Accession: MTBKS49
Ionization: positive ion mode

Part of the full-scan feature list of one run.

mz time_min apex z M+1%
530.251 3.96 1.5e2 1 51
355.120 3.97 1.0e2 - -
498.262 3.97 1.0e2 - -
297.080 3.97 4.6e1 - -
186.969 3.98 1.0e2 - -
538.194 4.03 6.0e1 - -
416.193 4.03 4.8e1 - -
1263.238 4.03 2.3e2 - -
1307.237 4.03 1.9e2 1 76
1265.237 4.03 1.4e2 1 60
633.163 4.03 1.3e2 - -
1306.228 4.03 1.1e2 - -
503.194 4.03 8.8e1 - -
465.702 4.03 8.0e1 - -
676.081 4.03 7.2e1 - -
733.046 4.03 5.8e1 - -
755.042 4.03 5.7e1 - -
665.119 4.04 2.2e2 1 33
518.018 4.04 1.5e2 1 34
480.172 4.04 1.4e2 - -
687.077 4.04 1.2e2 - -
722.090 4.04 1.2e2 - -
399.998 4.04 8.3e1 - -
735.053 4.04 6.0e1 - -
753.054 4.04 5.6e1 - -
1007.193 4.04 5.2e1 1 64
678.083 4.04 4.9e1 - -
679.087 4.04 4.8e1 - -
183.101 4.04 4.7e1 - -
301.036 4.05 6.5e1 - -
433.118 4.07 9.9e1 - -
251.090 4.07 9.7e1 - -
177.056 4.09 6.5e1 - -
149.934 4.09 5.4e1 - -
207.066 4.10 1.9e2 - -
218.104 4.10 1.7e2 - -
554.181 4.10 9.6e1 - -
200.092 4.10 7.3e1 - -
337.083 4.10 7.0e1 - -
156.989 4.10 5.5e1 - -
787.234 4.11 1.5e2 1 46
114.963 4.11 5.8e1 - -
280.012 4.11 4.7e1 - -
711.221 4.12 2.3e2 - -
182.964 4.12 5.7e1 - -
480.165 4.13 9.9e1 - -
479.123 4.13 7.3e1 - -
565.162 4.13 7.1e1 - -
139.992 4.14 8.0e1 - -
138.981 4.14 1.2e2 - -
105.039 4.14 1.1e2 - -
140.995 4.14 1.0e2 - -
609.115 4.14 9.3e1 - -
139.989 4.14 8.6e1 - -
265.947 4.14 7.4e1 - -
741.236 4.15 2.0e2 1 39
147.936 4.17 6.8e1 - -
746.329 4.18 8.5e1 - -
747.321 4.18 5.4e1 - -
648.089 4.19 2.3e2 1 50
489.037 4.19 2.2e2 1 22
651.095 4.19 1.6e2 - -
460.028 4.19 1.3e2 - -
501.056 4.19 7.5e1 - -
653.091 4.19 6.9e1 1 32
687.067 4.19 5.6e1 - -
1056.195 4.19 1.7e2 - -
162.096 4.19 1.1e2 - -
644.090 4.19 8.8e1 - -
530.064 4.19 8.7e1 - -
462.028 4.19 5.6e1 - -
487.037 4.19 4.8e1 - -
1052.196 4.19 4.7e1 - -
287.056 4.20 2.3e2 - -
597.720 4.20 2.2e2 - -
598.898 4.20 1.9e2 - -
1211.323 4.20 1.8e2 1 62
622.130 4.20 1.2e2 2 63
1836.417 4.20 1.0e2 1 119
1648.368 4.20 9.4e1 1 78
1251.254 4.20 9.3e1 - -
1238.258 4.20 9.3e1 1 61
757.229 4.20 9.2e1 - -
599.582 4.20 9.1e1 - -
1783.505 4.20 8.0e1 - -
1813.471 4.20 8.0e1 - -
1811.973 4.20 7.8e1 2 124
598.741 4.20 7.3e1 - -
993.113 4.20 7.3e1 - -
1651.381 4.20 5.9e1 - -
1514.889 4.20 5.0e1 1 110
237.190 4.21 1.8e2 - -
236.288 4.21 6.5e1 - -
1567.389 4.21 5.8e1 1 82
145.052 4.21 5.5e1 - -
1317.224 4.21 5.3e1 - -
813.153 4.21 4.5e1 - -
633.130 4.22 1.4e2 1 40
379.059 4.22 1.0e2 - -
601.190 4.22 7.0e1 - -
